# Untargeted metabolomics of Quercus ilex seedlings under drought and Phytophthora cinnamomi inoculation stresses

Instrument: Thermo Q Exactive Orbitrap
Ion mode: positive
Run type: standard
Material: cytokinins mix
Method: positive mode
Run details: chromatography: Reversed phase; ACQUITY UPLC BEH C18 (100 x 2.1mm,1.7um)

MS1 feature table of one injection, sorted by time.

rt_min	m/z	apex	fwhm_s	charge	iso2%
0.04	196.0026	1.4e6	13	-	-
0.05	131.9740	4.6e5	26	-	-
0.06	153.9920	2.9e5	22	-	-
0.09	297.0821	1.1e5	18	-	-
0.09	189.0045	1.0e5	3	-	-
0.09	111.0551	9.6e4	17	-	-
0.13	117.0907	9.3e4	8	-	-
0.18	100.9882	4.5e5	24	-	-
0.19	196.1541	1.0e5	14	-	-
0.19	149.9545	9.8e4	15	-	-
0.20	171.9958	2.1e5	26	-	-
0.20	149.9669	1.0e5	8	-	-
0.20	97.0646	8.3e4	13	-	-
0.20	102.0547	8.3e4	5	-	-
0.20	99.9882	8.1e4	12	-	-
0.20	252.9583	7.9e4	3	-	-
0.22	116.0105	3.8e5	22	-	-
0.22	94.0650	1.3e5	18	-	-
0.22	211.0963	8.5e4	7	-	-
0.23	145.9972	1.7e5	22	-	-
0.23	177.1271	1.1e5	7	-	-
0.23	228.2319	8.1e4	5	-	-
0.25	131.0336	1.6e5	21	-	-
0.25	173.0445	9.7e4	12	-	-
0.25	187.1260	8.0e4	8	-	-
0.25	154.0859	7.6e4	12	-	-
0.26	197.1170	9.3e4	18	-	-
0.26	137.0249	8.0e4	16	-	-
0.27	102.1275	6.2e5	30	-	-
0.27	159.9631	1.0e5	4	-	-
0.27	126.9552	8.3e4	8	-	-
0.27	120.0442	7.9e4	7	-	-
0.29	140.0704	1.0e5	4	-	-
0.29	73.0282	8.8e4	7	-	-
0.30	168.0131	5.4e5	30	-	-
0.30	119.0337	2.2e5	31	-	-
0.30	210.9323	1.7e5	21	-	-
0.30	146.9940	1.6e5	22	-	-
0.30	149.9669	9.8e4	3	-	-
0.30	204.0864	8.9e4	5	-	-
0.32	99.0438	8.3e5	200	-	-
0.32	103.0388	6.8e5	180	-	-
0.32	165.9758	3.2e5	25	-	-
0.32	116.0704	1.7e5	22	-	-
0.32	89.1071	8.7e4	7	-	-
0.32	149.9558	8.3e4	6	-	-
0.33	243.9062	8.3e5	22	-	-
0.33	115.0383	7.1e5	11	-	-
0.33	139.9764	3.8e5	30	-	-
0.33	198.0969	2.0e5	22	-	-
0.33	203.9380	1.5e5	13	-	-
0.33	151.9604	1.3e5	13	-	-
0.33	191.0547	1.1e5	13	-	-
0.33	159.9641	1.0e5	5	-	-
0.34	83.0489	4.1e5	328	-	-
0.34	116.9660	2.7e5	29	-	-
0.34	187.9164	2.5e5	27	-	-
0.34	196.0080	2.0e5	25	-	-
0.34	205.9270	1.3e5	13	-	-
0.36	117.9795	1.1e6	24	-	-
0.36	118.9671	7.8e5	26	-	-
0.36	119.9750	5.2e5	22	-	-
0.36	216.9191	4.7e5	5	-	-
0.36	98.9611	3.1e5	26	-	-
0.36	130.9662	2.6e5	6	-	-
0.36	257.9218	2.2e5	21	-	-
0.36	236.9565	1.8e5	22	-	-
0.36	115.9639	1.7e5	19	-	-
0.36	211.9166	1.5e5	8	-	-
0.36	120.9427	1.4e5	16	-	-
0.37	256.9399	1.1e6	3	-	-
0.37	155.9744	9.7e5	4	-	-
0.37	214.9876	5.5e5	4	-	-
0.37	223.9879	4.2e5	5	-	-
0.37	159.9453	4.1e5	5	-	-
0.37	137.9639	3.1e5	2	-	-
0.37	173.9612	3.1e5	3	-	-
0.37	123.9451	2.8e5	26	-	-
0.38	102.0128	1.3e6	3	-	-
0.38	170.9897	8.9e5	5	-	-
0.38	172.0181	7.6e5	2	-	-
0.38	216.9953	7.5e5	3	-	-
0.38	254.9509	6.1e5	5	-	-
0.38	158.9764	4.6e5	14	-	-
0.38	133.9498	3.4e5	12	-	-
0.38	156.9658	2.8e5	15	-	-
0.38	279.9090	2.5e5	3	-	-
0.40	218.9574	1.4e6	4	-	-
0.40	186.9675	1.3e6	3	-	-
0.40	210.9502	1.3e6	4	-	-
0.40	156.9743	1.3e6	4	-	-
0.40	88.9523	1.2e6	4	-	-
0.40	127.4892	1.2e6	2	-	-
0.40	90.9475	1.1e6	26	-	-
0.40	150.9686	1.1e6	5	-	-
0.40	107.9502	1.1e6	19	-	-
0.40	139.4969	1.1e6	2	-	-
0.40	136.9308	1.0e6	5	-	-
0.40	144.9806	9.8e5	3	-	-
0.40	190.9624	9.3e5	5	-	-
0.40	117.9455	6.1e5	5	-	-
0.40	149.9527	5.9e5	3	-	-
0.40	177.0068	5.6e5	4	-	-
0.40	108.9581	5.2e5	26	-	-
0.40	207.9851	4.8e5	3	-	-
0.40	164.9478	4.3e5	5	-	-
0.40	158.9722	3.8e5	4	-	-
0.40	139.9630	2.7e5	4	-	-
0.40	89.9396	2.4e5	23	-	-
0.40	161.9446	2.2e5	16	-	-
0.40	257.2471	2.1e5	22	-	-
0.41	252.9181	1.1e6	5	-	-
0.41	105.9346	3.4e5	26	-	-
0.41	170.9729	3.1e5	9	-	-
0.43	215.0523	1.0e6	3	-	-
0.43	217.0679	8.2e5	3	-	-
0.43	236.0712	6.8e5	4	-	-
0.43	197.0418	5.4e5	2	-	-
0.43	173.0781	4.7e5	3	-	-
0.46	188.9878	1.4e6	2	-	-
0.46	274.9314	1.3e6	2	-	-
0.46	308.9213	1.1e6	2	-	-
0.46	329.9427	1.1e6	2	-	-
0.46	234.9513	1.0e6	2	-	-
0.48	245.9485	1.4e6	4	-	-
0.48	236.9382	8.0e5	3	-	-
0.48	217.9537	5.3e5	3	-	-
0.48	241.9172	5.1e5	3	-	-
0.48	293.8887	5.1e5	5	-	-
0.48	222.9744	5.1e5	3	-	-
0.48	199.9432	4.4e5	3	-	-
0.48	311.8992	2.7e5	4	-	-
0.48	104.0703	1.3e5	171	-	-
0.48	271.2628	1.1e5	6	-	-
0.48	110.0316	7.7e4	6	-	-
0.49	113.0231	7.0e5	187	-	-
0.49	275.8782	2.2e5	4	-	-
0.49	160.0966	2.1e5	5	-	-
0.49	121.0282	1.3e5	197	-	-
0.49	193.0858	9.9e4	22	-	-
0.50	116.0704	1.1e6	3	-	-
0.50	222.1121	1.1e6	3	-	-
0.50	74.0962	1.0e6	3	-	-
0.50	170.9813	1.0e6	4	-	-
0.50	126.9713	8.6e5	4	-	-
0.50	190.9872	8.4e5	4	-	-
0.50	115.0387	6.6e5	11	-	-
0.50	146.9611	6.1e5	6	-	-
0.50	142.9662	5.9e5	4	-	-
0.50	123.0802	5.8e5	3	-	-
0.50	119.9502	5.2e5	3	-	-
0.50	96.9607	4.8e5	5	-	-
0.50	238.9273	4.8e5	4	-	-
0.50	295.8777	4.4e5	3	-	-
0.50	107.0490	3.1e5	179	-	-
0.50	94.0650	3.0e5	3	-	-
0.50	135.0437	3.0e5	5	-	-
0.50	138.0548	2.9e5	74	-	-
0.50	130.0861	2.9e5	5	-	-
0.50	112.9996	2.7e5	127	-	-
0.50	173.9770	2.3e5	4	-	-
0.50	178.9591	2.1e5	3	-	-
0.50	91.9553	2.0e5	5	-	-
0.50	279.9095	1.8e5	7	-	-
0.50	325.9148	1.7e5	7	-	-
0.50	110.0598	1.7e5	489	-	-
0.50	128.0704	1.7e5	170	-	-
0.50	257.9218	1.6e5	14	-	-
0.50	163.0387	1.6e5	171	-	-
0.50	183.0652	1.6e5	172	-	-
0.50	167.0702	1.4e5	206	-	-
0.50	145.0857	1.4e5	172	-	-
0.50	137.0959	1.3e5	166	-	-
0.50	133.0646	1.1e5	171	-	-
0.52	187.0077	1.2e6	8	-	-
0.52	205.0029	1.1e6	8	-	-
0.52	128.9869	9.0e5	8	-	-
0.52	145.9897	8.5e5	7	-	-
0.52	241.9536	7.1e5	8	-	-
0.52	209.9818	6.3e5	3	-	-
0.52	158.1537	5.9e5	3	-	-
0.52	131.9741	5.3e5	9	-	-
0.52	192.1380	4.0e5	3	-	-
0.52	259.9642	3.0e5	7	-	-
0.52	130.0497	2.5e5	23	-	-
0.52	160.9767	2.1e5	7	-	-
0.52	72.9369	1.9e5	7	-	-
0.52	131.0337	1.5e5	161	-	-
0.52	147.0136	1.5e5	8	-	-
0.52	151.0752	1.3e5	169	-	-
0.52	102.0547	1.3e5	8	-	-
0.52	291.0860	1.2e5	7	-	-
0.52	148.0966	1.1e5	30	-	-
0.53	153.0335	8.3e5	6	-	-
0.53	164.9842	7.1e5	7	-	-
0.53	181.0284	5.1e5	5	-	-
0.53	162.9913	5.0e5	6	-	-
0.53	142.0347	4.1e5	5	-	-
0.53	139.9877	4.0e5	8	-	-
0.53	214.9876	2.1e5	7	-	-
0.53	122.0962	1.9e5	5	-	-
0.53	188.9782	1.8e5	7	-	-
0.53	107.0281	1.2e5	4	-	-
0.53	179.9775	1.0e5	4	-	-
0.53	127.0347	9.9e4	14	-	-
0.54	133.0344	9.3e5	6	1	16
0.54	130.9874	9.2e5	6	-	-
0.54	149.0119	9.1e5	6	-	-
0.54	177.9804	8.2e5	6	-	-
0.54	129.9795	6.6e5	6	-	-
0.54	163.0179	5.9e5	6	-	-
0.54	135.0230	4.0e5	6	-	-
0.54	132.9828	3.8e5	5	-	-
0.54	158.0122	3.5e5	5	-	-
0.54	214.9625	3.3e5	5	-	-
0.54	163.9871	1.7e5	3	-	-
0.54	89.1071	1.7e5	6	-	-
0.54	141.9831	1.6e5	7	-	-
0.54	72.0806	1.4e5	11	-	-
0.54	182.9844	9.9e4	7	-	-
0.54	136.9307	8.6e4	5	-	-
0.54	187.1325	8.3e4	13	-	-
0.56	131.0102	1.3e6	19	-	-
0.56	172.0323	4.5e5	6	-	-
0.56	186.9676	4.5e5	6	-	-
0.56	171.0331	4.2e5	7	-	-
0.56	134.0391	3.1e5	6	-	-
0.56	201.0235	2.9e5	7	-	-
0.56	227.9561	2.8e5	6	-	-
0.56	168.9570	2.7e5	5	-	-
0.56	205.9872	2.4e5	6	-	-
0.56	236.9565	2.1e5	7	-	-
0.56	200.9831	1.8e5	4	-	-
0.56	180.0335	1.8e5	6	-	-
0.56	266.9338	1.7e5	6	-	-
0.56	195.9302	1.7e5	7	-	-
0.56	181.0326	1.7e5	6	-	-
0.56	304.9298	1.6e5	4	-	-
0.56	218.9843	1.6e5	5	-	-
0.56	185.9886	1.6e5	8	-	-
0.56	139.0543	1.5e5	3	-	-
0.56	332.8843	1.4e5	3	-	-
0.56	184.0256	1.3e5	4	-	-
0.56	263.0523	1.3e5	7	-	-
0.56	157.9743	1.2e5	4	-	-
0.56	268.9663	1.0e5	3	-	-
0.56	215.9364	1.0e5	7	-	-
0.56	147.9518	9.7e4	8	-	-
0.57	127.9791	1.3e6	7	-	-
0.57	136.9894	7.9e5	6	-	-
0.57	224.9480	7.3e5	8	-	-
0.57	243.9427	5.9e5	7	-	-
0.57	100.9882	4.7e5	171	-	-
0.57	119.9866	3.7e5	7	-	-
0.57	177.0079	3.3e5	7	-	-
0.57	210.0182	2.7e5	6	-	-
0.57	145.9659	2.5e5	8	-	-
0.57	151.0049	2.0e5	5	-	-
0.57	175.9966	1.9e5	6	-	-
0.57	86.9525	1.9e5	7	-	-
0.57	168.9971	1.8e5	8	-	-
0.57	313.9244	1.7e5	5	-	-
0.57	247.9740	1.6e5	6	-	-
0.57	146.9738	1.4e5	4	-	-
0.57	183.0287	1.3e5	5	-	-
0.57	140.0105	1.2e5	5	-	-
0.57	160.0053	1.2e5	4	-	-
0.57	102.9474	1.1e5	20	-	-
0.59	467.8078	1.3e5	24	-	-
0.59	114.0548	1.0e5	23	-	-
0.63	273.1668	1.5e5	18	-	-
0.63	158.0810	1.4e5	221	-	-
0.63	331.2086	9.2e4	5	-	-
0.63	187.1260	7.9e4	6	-	-
0.64	158.9637	5.6e5	7	-	-
0.64	215.1248	1.3e5	16	-	-
0.64	413.2655	7.7e4	5	-	-
0.64	181.0703	6.4e4	3	-	-
0.66	99.0551	9.6e4	54	-	-
0.67	149.0231	3.2e5	69	-	-
0.67	98.9813	2.6e5	9	-	-
0.67	154.9643	1.2e5	3	-	-
0.67	181.1220	8.8e4	17	-	-
0.68	163.9708	1.5e5	3	-	-
0.68	343.3386	1.4e5	139	-	-
0.68	167.0342	8.9e4	6	-	-
0.68	218.9196	8.5e4	6	-	-
0.68	185.9371	8.2e4	12	-	-
0.68	124.0967	7.7e4	9	-	-
0.70	227.9317	2.3e5	159	-	-
0.70	245.9851	1.3e5	7	-	-
0.70	232.9352	1.1e5	11	-	-
0.70	103.0751	9.9e4	12	-	-
0.70	271.9088	9.6e4	6	-	-
0.70	327.9036	9.5e4	5	-	-
0.70	171.1376	8.9e4	13	-	-
0.71	157.0176	4.1e5	162	-	-
0.71	158.0167	3.9e5	156	-	-
0.71	268.9665	1.1e5	14	-	-
0.71	127.0499	1.0e5	18	-	-
0.71	543.8025	9.5e4	25	-	-
0.73	150.9686	8.6e5	227	-	-
0.73	261.9532	5.5e5	15	-	-
0.73	445.8258	5.0e5	159	-	-
0.73	168.0077	4.3e5	14	-	-
0.73	149.9972	4.2e5	13	-	-
0.73	158.0122	1.4e5	8	-	-
0.73	107.9713	1.2e5	11	-	-
0.73	183.9214	1.1e5	146	-	-
0.73	135.0319	1.1e5	4	-	-
0.73	184.0256	1.1e5	11	-	-
0.73	213.9525	1.0e5	7	-	-
0.73	416.8720	1.0e5	18	-	-
0.73	379.8752	1.0e5	7	-	-
0.73	263.9923	1.0e5	19	-	-
0.73	230.9353	9.9e4	11	-	-
0.73	110.0316	9.6e4	29	-	-
0.73	184.9293	9.1e4	7	-	-
0.73	189.0046	8.6e4	5	-	-
0.74	182.0288	1.3e6	146	-	-
0.74	281.8984	6.0e5	219	-	-
0.74	121.0507	3.9e5	12	-	-
0.74	80.9734	1.6e5	170	-	-
0.74	107.0701	1.3e5	15	-	-
0.74	197.1171	1.1e5	68	-	-
0.74	72.0806	1.0e5	13	-	-
0.74	228.2318	9.9e4	7	-	-
0.74	107.0281	7.9e4	7	-	-
0.75	224.9480	5.0e5	157	-	-
0.75	233.9583	1.6e5	18	-	-
0.75	181.0326	1.4e5	119	-	-
0.75	213.1120	8.3e4	16	-	-
0.77	115.0387	6.9e5	17	-	-
0.77	160.0128	3.0e5	159	-	-
0.77	134.0390	2.2e5	17	-	-
0.77	142.9910	1.9e5	159	-	-
0.77	175.9966	8.7e4	7	-	-
0.77	106.9631	8.0e4	7	-	-
0.78	111.9681	1.4e5	144	-	-
0.78	88.9681	7.9e4	7	-	-
0.80	241.9355	1.9e5	156	-	-
0.81	98.9806	3.0e5	54	-	-
0.81	160.0163	1.4e5	154	-	-
0.82	197.0808	1.4e5	170	-	-
0.82	126.9867	1.3e5	137	-	-
0.84	206.9530	2.6e5	145	-	-
0.84	131.0701	2.1e5	341	-	-
0.84	263.0523	1.7e5	128	-	-
0.84	255.2314	1.4e5	170	-	-
0.84	173.1169	7.1e4	7	-	-
0.85	116.0105	3.6e5	154	-	-
0.85	347.8489	3.1e5	152	-	-
0.85	116.9945	2.8e5	131	-	-
0.85	217.9537	1.7e5	114	-	-
0.85	275.9327	1.3e5	58	-	-
0.85	181.0858	1.2e5	50	-	-
0.85	88.9522	1.0e5	20	-	-
0.85	177.0542	8.1e4	7	-	-
0.86	201.9321	7.6e5	123	-	-
0.86	189.0003	2.1e5	109	-	-
0.86	302.9410	1.1e5	23	-	-
0.86	228.9373	9.3e4	9	-	-
0.86	139.9630	8.8e4	7	-	-
0.88	247.9376	4.8e5	148	-	-
0.88	144.9820	3.3e5	99	-	-
0.88	256.9397	1.2e5	16	-	-
0.88	641.7796	1.1e5	92	-	-
0.88	93.0545	9.6e4	24	-	-
0.89	121.9659	3.5e5	115	-	-
0.89	204.9686	2.1e5	44	-	-
0.89	170.9967	2.0e5	49	-	-
0.89	144.0010	1.9e5	43	-	-
0.89	219.9427	1.9e5	66	-	-
0.89	91.9553	1.7e5	40	-	-
0.89	179.1065	1.7e5	340	-	-
0.89	222.9745	1.5e5	37	-	-
0.89	103.0751	8.2e4	8	-	-
0.90	224.9634	6.4e5	139	-	-
0.90	130.9816	6.2e5	22	-	-
0.90	146.9611	5.3e5	30	-	-
0.90	154.9414	3.8e5	159	-	-
0.90	105.9346	2.7e5	23	-	-
0.90	267.8827	2.3e5	24	-	-
0.90	216.9192	2.0e5	21	-	-
0.90	311.8992	1.9e5	25	-	-
0.90	197.9007	1.7e5	75	-	-
0.90	275.8780	1.7e5	84	-	-
0.90	173.9920	1.6e5	46	-	-
0.90	100.9317	1.3e5	257	-	-
0.90	225.9427	1.1e5	32	-	-
0.90	112.9760	1.1e5	21	-	-
0.90	167.0340	1.0e5	7	-	-
0.90	261.9766	1.0e5	11	-	-
0.90	168.9716	9.8e4	11	-	-
0.92	147.9654	9.8e5	99	-	-
0.92	118.9424	8.4e5	40	-	-
0.92	159.9689	5.8e5	99	-	-
0.92	107.9502	5.5e5	14	-	-
0.92	213.9223	5.5e5	14	-	-
0.92	181.9505	4.4e5	12	-	-
